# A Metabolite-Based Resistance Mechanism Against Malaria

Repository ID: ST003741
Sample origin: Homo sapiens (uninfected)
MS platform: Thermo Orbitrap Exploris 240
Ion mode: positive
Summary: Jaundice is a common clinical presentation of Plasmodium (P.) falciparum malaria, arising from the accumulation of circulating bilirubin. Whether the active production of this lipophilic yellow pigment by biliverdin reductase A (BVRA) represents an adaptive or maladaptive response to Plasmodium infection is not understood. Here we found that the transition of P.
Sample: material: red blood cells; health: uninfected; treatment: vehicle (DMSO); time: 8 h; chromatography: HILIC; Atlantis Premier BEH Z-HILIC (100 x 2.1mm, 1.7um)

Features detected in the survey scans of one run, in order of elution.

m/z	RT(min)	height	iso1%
839.8880	15.99	1.2e5	-
79.0210	15.99	7.2e4	-
837.9965	16.00	1.9e5	-
758.4996	16.00	1.9e5	-
837.2743	16.00	1.4e5	-
895.4079	16.00	1.1e5	-
757.8007	16.00	1.1e5	-
845.1099	16.00	7.7e4	-
759.2010	16.02	4.5e5	-
758.3998	16.02	2.3e5	-
896.7605	16.02	2.1e5	-
799.8917	16.02	2.0e5	-
755.2000	16.02	1.3e5	-
723.4777	16.02	1.3e5	-
758.4490	16.02	1.2e5	-
848.6674	16.02	1.1e5	-
846.7179	16.02	1.1e5	-
858.3361	16.02	1.0e5	-
284.2061	16.02	7.3e4	-
721.2397	16.03	4.1e5	-
889.7041	16.03	3.1e5	-
794.8937	16.03	2.2e5	-
850.5033	16.03	1.9e5	-
839.6091	16.03	1.7e5	-
798.7370	16.03	1.6e5	-
801.4188	16.03	1.3e5	-
798.8406	16.03	1.3e5	-
803.1541	16.03	1.2e5	-
88.5738	16.03	1.1e5	-
428.0360	16.03	1.1e5	-
843.3875	16.05	3.3e5	-
893.8199	16.05	2.6e5	-
891.8232	16.05	2.4e5	-
798.8934	16.05	1.7e5	-
887.9972	16.05	1.7e5	-
798.6840	16.05	1.7e5	-
795.4203	16.05	1.4e5	-
805.6890	16.05	1.2e5	-
799.9441	16.06	2.8e5	-
797.7894	16.06	2.0e5	-
840.7764	16.06	1.6e5	-
796.7368	16.08	2.8e5	68
798.0524	16.08	2.5e5	-
838.6083	16.08	2.2e5	-
887.4090	16.08	2.0e5	-
799.8395	16.08	1.8e5	-
802.1023	16.08	1.6e5	-
795.5766	16.08	1.5e5	-
759.8019	16.08	1.4e5	-
847.7701	16.08	9.6e4	-
894.5251	16.08	9.3e4	-
756.5996	16.09	2.0e5	-
839.2803	16.09	1.5e5	-
858.2261	16.09	1.4e5	-
839.8311	16.09	1.4e5	-
793.8406	16.09	1.3e5	-
843.1643	16.09	1.3e5	-
889.1741	16.09	1.2e5	-
378.0571	16.11	2.0e5	-
846.5515	16.11	1.9e5	67
688.5930	16.11	1.6e5	-
795.9978	16.11	1.4e5	-
896.9375	16.11	1.1e5	-
840.8900	16.11	1.0e5	-
838.1090	16.12	3.0e5	-
721.0957	16.12	2.7e5	-
885.7404	16.12	2.2e5	-
885.6315	16.12	2.1e5	-
755.0487	16.12	1.8e5	-
893.6457	16.12	1.5e5	-
836.8310	16.12	1.1e5	-
840.5547	16.14	3.4e5	-
186.9807	16.14	1.9e5	-
837.2184	16.14	1.5e5	-
839.7200	16.14	1.2e5	-
760.0971	16.14	8.7e4	-
796.4732	16.16	2.4e5	-
850.5584	16.16	2.2e5	-
887.3490	16.16	2.0e5	-
837.8863	16.16	1.9e5	-
793.9455	16.16	1.8e5	-
845.0543	16.16	1.5e5	-
888.7612	16.16	1.3e5	-
844.8296	16.16	1.2e5	-
760.0469	16.16	1.0e5	-
375.3211	16.16	8.6e4	-
240.1802	16.16	7.5e4	-
798.9982	16.17	3.6e5	-
839.1074	16.17	2.4e5	-
893.9365	16.17	2.1e5	-
896.7029	16.17	1.4e5	-
839.4430	16.17	1.3e5	149
795.2091	16.17	1.3e5	-
758.1001	16.17	1.2e5	-
794.1023	16.19	2.5e5	-
839.3326	16.19	2.1e5	-
843.0543	16.19	2.0e5	-
887.2317	16.19	1.8e5	-
688.5470	16.19	1.8e5	-
892.7033	16.19	1.4e5	-
796.7901	16.20	4.8e5	-
843.2748	16.20	2.1e5	-
843.2191	16.20	1.9e5	-
837.3868	16.20	1.6e5	-
805.4767	16.20	1.2e5	-
755.8987	16.20	8.7e4	-
796.4214	16.22	2.4e5	-
850.2234	16.22	2.4e5	-
758.1503	16.22	1.5e5	-
888.5871	16.22	1.5e5	-
836.4398	16.22	1.3e5	-
805.3674	16.22	1.1e5	-
756.3500	16.22	1.0e5	-
759.1012	16.22	9.7e4	-
796.2104	16.23	4.4e5	-
723.1920	16.23	3.4e5	-
838.1637	16.23	2.0e5	-
721.5257	16.23	1.8e5	-
839.2777	16.23	1.7e5	-
756.3990	16.23	1.6e5	-
796.5799	16.23	1.6e5	-
760.2484	16.23	1.5e5	-
765.5549	16.23	1.4e5	-
779.9734	16.23	1.1e5	-
799.5798	16.25	4.3e5	-
756.4500	16.25	2.5e5	-
896.4069	16.25	1.8e5	-
756.6495	16.25	1.6e5	-
802.5258	16.25	1.5e5	-
802.0490	16.25	1.5e5	-
840.7774	16.25	1.3e5	-
798.8429	16.25	1.0e5	-
98.9678	16.25	7.0e4	-
843.9996	16.26	3.1e5	-
846.8296	16.26	2.5e5	-
839.5539	16.26	1.6e5	-
802.2610	16.26	1.6e5	-
805.4235	16.26	1.2e5	-
888.4095	16.26	1.2e5	-
838.3850	16.26	1.1e5	-
837.7212	16.26	9.7e4	-
893.2355	16.28	5.3e5	-
894.0541	16.28	2.7e5	-
802.3675	16.28	2.0e5	-
893.8779	16.28	1.9e5	-
758.7515	16.28	1.7e5	-
839.9424	16.28	1.5e5	-
832.2735	16.28	1.3e5	-
803.8945	16.28	8.8e4	-
797.5279	16.29	3.2e5	-
793.9981	16.29	1.8e5	67
802.4715	16.29	1.4e5	-
846.6072	16.29	1.4e5	-
845.8296	16.29	1.3e5	-
858.2257	16.29	1.1e5	-
802.2070	16.31	2.1e5	-
758.6001	16.31	1.3e5	-
755.1486	16.31	1.2e5	-
890.1765	16.31	1.1e5	-
765.5029	16.31	1.0e5	-
797.8414	16.32	3.0e5	-
798.7375	16.32	2.5e5	-
885.7439	16.32	2.0e5	-
840.8326	16.32	1.8e5	-
847.1639	16.32	1.6e5	-
714.6417	16.32	1.6e5	-
795.3135	16.32	1.4e5	-
798.6861	16.32	1.4e5	-
805.6870	16.32	1.2e5	-
848.9944	16.32	1.0e5	-
61.0395	16.32	9.5e4	-
843.3321	16.34	2.7e5	-
886.4671	16.34	2.2e5	-
888.2916	16.34	2.1e5	-
844.1634	16.34	2.0e5	-
760.1484	16.34	1.8e5	-
839.7199	16.34	1.7e5	-
794.0505	16.34	1.7e5	-
847.1083	16.34	1.5e5	-
714.5584	16.34	1.2e5	135
799.1055	16.35	4.3e5	-
125.9860	16.35	3.7e5	-
840.7210	16.35	2.9e5	-
800.2087	16.35	2.3e5	-
894.1721	16.35	2.2e5	-
759.7017	16.35	2.1e5	-
894.4079	16.35	2.1e5	-
846.9410	16.35	1.9e5	-
845.9955	16.35	1.7e5	-
723.1444	16.35	1.6e5	-
800.6312	16.35	1.2e5	-
839.3332	16.35	1.0e5	-
721.3348	16.37	4.2e5	-
846.6637	16.37	3.1e5	-
844.3849	16.37	2.9e5	-
894.2314	16.37	2.9e5	-
794.6825	16.37	2.8e5	-
757.6513	16.37	2.7e5	-
889.9398	16.37	2.6e5	-
837.9425	16.37	2.2e5	103
714.8088	16.37	1.7e5	-
888.8795	16.37	1.7e5	-
688.4565	16.37	1.6e5	-
795.5246	16.37	1.3e5	-
805.8446	16.37	1.2e5	-
88.5562	16.37	1.1e5	-
795.6311	16.37	9.7e4	-
840.3319	16.38	3.5e5	-
850.2808	16.38	2.2e5	-
896.5254	16.38	2.1e5	-
839.6109	16.38	2.1e5	-
858.1697	16.38	2.0e5	-
759.7521	16.38	1.9e5	-
890.1165	16.38	1.8e5	-
850.3364	16.38	1.7e5	-
887.9974	16.38	1.7e5	-
896.2902	16.38	1.5e5	-
896.3484	16.38	1.5e5	-
836.2191	16.38	1.3e5	-
888.7033	16.38	1.1e5	-
848.1101	16.38	1.0e5	-
88.5796	16.38	8.1e4	-
756.6003	16.40	2.6e5	-
896.4664	16.40	1.8e5	-
839.3880	16.40	1.8e5	78
846.8856	16.40	1.7e5	-
801.2600	16.40	1.7e5	-
798.9469	16.40	1.7e5	-
845.0527	16.40	1.6e5	-
723.0958	16.40	1.6e5	-
845.8856	16.40	1.5e5	-
846.9959	16.40	1.5e5	-
897.9365	16.40	1.4e5	-
721.4785	16.42	2.4e5	-
801.3652	16.42	1.8e5	-
838.3306	16.42	1.7e5	-
887.2327	16.42	1.6e5	-
800.3134	16.42	1.6e5	-
896.5828	16.42	1.6e5	-
845.6636	16.42	1.6e5	-
839.1646	16.42	1.5e5	-
896.7023	16.42	1.3e5	-
759.8500	16.42	1.2e5	-
210.1096	16.42	1.1e5	-
754.8979	16.42	7.7e4	-
891.7050	16.43	2.7e5	-
846.7180	16.43	2.1e5	-
760.0976	16.43	1.1e5	-
886.2318	16.43	9.9e4	-
887.3488	16.45	1.8e5	-
842.9990	16.45	1.7e5	-
894.4664	16.45	1.7e5	-
888.4669	16.45	1.6e5	-
805.6345	16.45	1.4e5	-
896.8793	16.45	1.4e5	-
885.4648	16.45	1.4e5	-
839.2210	16.45	1.3e5	-
793.1033	16.45	1.3e5	-
836.4409	16.45	1.3e5	-
896.2294	16.45	1.1e5	-
144.0652	16.45	1.1e5	-
838.9977	16.46	3.2e5	-
800.1026	16.46	2.9e5	-
844.1080	16.46	2.7e5	136
721.0964	16.46	2.3e5	-
838.4415	16.46	2.2e5	-
795.3684	16.46	2.1e5	-
842.9444	16.46	1.7e5	141
887.9383	16.46	1.7e5	-
850.6105	16.46	1.5e5	-
794.9470	16.46	1.3e5	-
887.1132	16.46	1.0e5	-
251.1849	16.46	7.5e4	-
794.7889	16.48	3.2e5	-
723.2877	16.48	2.7e5	-
896.4081	16.48	2.4e5	-
887.9966	16.48	2.3e5	-
891.4685	16.48	2.1e5	56
795.5791	16.48	2.0e5	-
839.6653	16.48	1.7e5	-
895.2883	16.48	1.6e5	-
889.0552	16.48	1.4e5	-
836.9971	16.48	1.4e5	-
890.2932	16.48	1.2e5	-
721.2870	16.49	4.0e5	-
842.0549	16.49	3.0e5	-
844.5515	16.49	3.0e5	55
723.4308	16.49	2.8e5	-
846.7743	16.49	2.4e5	-
796.4736	16.49	2.2e5	-
896.7615	16.49	2.1e5	-
756.5505	16.49	2.0e5	-
802.5229	16.49	1.7e5	-
762.1968	16.49	1.1e5	-
79.0210	16.49	8.8e4	-
757.1010	16.51	5.5e5	79
723.2401	16.51	2.8e5	-
840.7213	16.51	2.5e5	-
838.0522	16.51	2.4e5	-
796.6835	16.51	2.4e5	-
839.8316	16.51	1.9e5	-
848.1073	16.51	1.9e5	-
893.6458	16.51	1.8e5	-
759.8011	16.51	1.8e5	-
885.5216	16.51	1.6e5	-
721.5259	16.51	1.6e5	-
796.5266	16.51	1.5e5	-
800.8944	16.51	1.4e5	-
845.8311	16.51	1.4e5	130
835.9662	16.51	1.2e5	-
88.5679	16.51	1.1e5	-
93.5007	16.51	9.2e4	-
841.8337	16.52	5.7e5	-
885.6309	16.52	2.1e5	-
887.4084	16.52	1.3e5	-
888.9980	16.52	1.1e5	-
167.1540	16.52	7.7e4	-
838.7763	16.54	4.0e5	-
842.1108	16.54	3.0e5	49
794.0511	16.54	2.6e5	36
885.4088	16.54	1.8e5	-
840.1090	16.54	1.8e5	-
836.4409	16.54	1.1e5	-
844.2743	16.55	3.1e5	-
844.3293	16.55	2.8e5	-
758.2000	16.55	1.9e5	-
841.9438	16.55	1.7e5	-
850.4471	16.55	1.7e5	-
793.3653	16.55	1.5e5	-
714.7260	16.55	1.4e5	-
762.3988	16.55	1.2e5	-
804.4177	16.55	1.2e5	-
796.5792	16.55	1.2e5	-
837.5528	16.55	9.4e4	-
755.0497	16.55	9.0e4	-
799.5270	16.57	5.2e5	-
757.5518	16.57	4.7e5	-
797.5275	16.57	3.8e5	-
723.1928	16.57	3.2e5	-
797.8946	16.57	2.8e5	-
723.3829	16.57	2.4e5	-
795.9997	16.57	1.7e5	-
837.2212	16.57	1.5e5	-
838.4980	16.57	1.2e5	-
131.1177	16.57	8.4e4	-
840.4984	16.58	4.7e5	-
797.7893	16.58	2.9e5	-
799.8389	16.58	2.5e5	-
887.9382	16.58	2.0e5	-
802.1558	16.58	2.0e5	-
892.8206	16.58	1.9e5	-
896.6430	16.58	1.8e5	-
805.7942	16.58	1.7e5	-
888.8207	16.58	1.5e5	-
885.7960	16.58	1.1e5	-
891.3528	16.60	2.9e5	-
760.3505	16.60	2.1e5	-
839.5536	16.60	1.7e5	84
843.1652	16.60	1.3e5	-
896.2913	16.60	9.7e4	-
838.8314	16.61	3.4e5	-
802.4186	16.61	2.1e5	-
848.1614	16.61	1.9e5	-
794.6303	16.61	1.6e5	-
840.1652	16.61	1.6e5	-
896.7570	16.61	1.5e5	-
896.8217	16.61	1.3e5	-
890.1152	16.61	1.3e5	-
840.8334	16.61	1.2e5	-
840.5549	16.63	4.2e5	-
838.8876	16.63	3.3e5	58
838.1077	16.63	2.4e5	-
714.5586	16.63	2.1e5	-
801.4718	16.63	1.6e5	-
794.5784	16.63	1.6e5	-
795.9462	16.63	1.4e5	-
837.4417	16.63	1.3e5	-
723.3354	16.64	4.5e5	-
891.8220	16.64	4.0e5	-
228.1954	16.64	3.7e5	-
796.3683	16.64	3.2e5	-
895.3458	16.64	1.5e5	-
850.0568	16.64	1.5e5	162
845.9965	16.66	2.4e5	62
851.7778	16.66	1.3e5	-
893.4692	16.68	4.2e5	-
798.0001	16.68	3.9e5	-
892.4693	16.68	3.5e5	-
840.2766	16.68	3.3e5	-
799.8929	16.68	3.3e5	-
837.9972	16.68	1.8e5	-
846.0513	16.68	1.6e5	-
839.7208	16.68	1.6e5	-
891.4101	16.68	1.4e5	-
897.8760	16.68	1.4e5	-
857.0679	16.68	1.2e5	-
843.8877	16.69	5.4e5	-
892.2922	16.69	5.1e5	-
798.4209	16.69	5.0e5	-
758.5005	16.69	3.2e5	-
